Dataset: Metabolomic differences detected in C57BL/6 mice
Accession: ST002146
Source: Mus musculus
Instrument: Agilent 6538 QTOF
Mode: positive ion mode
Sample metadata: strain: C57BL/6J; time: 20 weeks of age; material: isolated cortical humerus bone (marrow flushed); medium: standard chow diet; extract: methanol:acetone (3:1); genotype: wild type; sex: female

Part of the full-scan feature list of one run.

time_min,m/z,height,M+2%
3.69,298.791,1.6e3,-
3.69,420.654,1.6e3,-
3.69,640.592,1.5e3,-
3.69,666.597,1.5e3,-
3.69,840.471,1.4e3,-
3.69,656.569,1.4e3,-
3.69,504.617,1.3e3,-
3.69,584.629,1.3e3,-
3.69,568.653,1.3e3,-
3.71,116.887,8.0e3,-
3.71,304.735,3.5e3,-
3.71,246.780,3.1e3,-
3.71,414.712,2.3e3,-
3.71,440.710,2.1e3,-
3.71,723.486,2.1e3,-
3.71,170.850,1.9e3,-
3.71,541.251,1.8e3,-
3.71,320.712,1.8e3,-
3.71,456.688,1.7e3,-
3.71,748.478,1.7e3,-
3.71,644.585,1.6e3,-
3.71,764.462,1.6e3,-
3.71,878.497,1.5e3,-
3.71,488.644,1.4e3,-
3.71,540.652,1.4e3,-
3.71,768.525,1.3e3,-
3.71,776.558,1.3e3,-
3.73,302.741,2.7e3,-
3.73,686.570,2.6e3,-
3.73,306.736,2.4e3,-
3.73,244.785,1.9e3,-
3.73,314.767,1.7e3,-
3.73,763.453,1.6e3,-
3.73,446.658,1.6e3,-
3.73,472.663,1.5e3,-
3.73,382.752,1.5e3,-
3.73,824.492,1.4e3,-
3.75,243.177,5.2e3,-
3.75,438.712,2.2e3,-
3.75,225.985,1.8e3,-
